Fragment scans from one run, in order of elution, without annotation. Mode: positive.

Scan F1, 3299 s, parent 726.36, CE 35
# m/e|Int.
454.53|466
460.26|402
515.48|209
516.22|398
545.42|403
567.95|379
568.68|218
578.43|457
596.09|338
597.09|508
612.45|268
613.50|563
614.51|425
625.32|366
627.61|231
637.49|250
655.51|188
661.39|440
662.79|334
679.36|620
707.72|500
708.48|1000

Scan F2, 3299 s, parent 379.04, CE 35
# m/e|Int.
309.95|328
310.96|1000

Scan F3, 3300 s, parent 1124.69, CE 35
# m/e|Int.
863.54|28
994.58|77
995.58|62
1037.61|40
1038.62|38
1065.67|1000
1066.63|897
1095.58|38
1096.63|33
1105.61|228
1106.62|213

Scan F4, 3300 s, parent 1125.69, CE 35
# m/e|Int.
995.59|63
996.57|55
1038.64|37
1039.64|26
1066.59|1000
1067.66|821
1096.61|35
1097.74|38
1106.66|229
1107.69|228

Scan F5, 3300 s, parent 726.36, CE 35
# m/e|Int.
317.42|168
436.22|147
441.39|188
462.52|114
468.05|125
484.71|243
487.96|145
496.01|237
504.58|156
514.13|145
515.20|146
524.74|168
541.46|120
550.28|182
595.45|110
613.30|442
614.49|179
627.53|155
647.40|126
681.25|123
707.34|1000
708.35|377

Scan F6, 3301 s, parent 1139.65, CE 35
# m/e|Int.
1010.66|44
1053.55|28
1081.56|1000
1111.59|30
1121.57|403

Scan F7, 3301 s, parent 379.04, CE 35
# m/e|Int.
309.99|324
310.99|1000

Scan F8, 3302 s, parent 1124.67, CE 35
# m/e|Int.
863.54|26
864.60|20
994.67|72
995.61|67
1037.75|42
1038.70|39
1065.69|824
1066.65|1000
1095.66|31
1096.71|39
1105.64|173
1106.63|259

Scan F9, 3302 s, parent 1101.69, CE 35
# m/e|Int.
339.20|49
357.21|22
391.22|26
485.33|160
486.31|52
504.29|28
514.28|25
598.39|33
607.30|82
632.24|47
647.37|273
665.26|1000
745.51|27
834.40|27
859.43|24
891.38|60
892.37|55
970.48|42
988.48|21
1043.46|164
1073.50|37
1083.65|292

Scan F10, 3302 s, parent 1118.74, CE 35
# m/e|Int.
668.47|809
722.80|332
987.74|1000
1100.54|459

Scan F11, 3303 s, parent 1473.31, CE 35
# m/e|Int.
1141.60|625
1315.89|1000
1359.88|473

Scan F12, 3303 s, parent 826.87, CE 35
# m/e|Int.
553.49|195
681.74|157
682.41|170
687.05|95
688.01|246
695.68|342
696.41|388
730.05|100
738.55|214
743.41|193
744.21|260
745.15|189
751.29|101
752.33|1000
752.97|728
785.28|144
786.12|217
794.44|280
795.16|306
804.05|301
808.58|538
809.55|543

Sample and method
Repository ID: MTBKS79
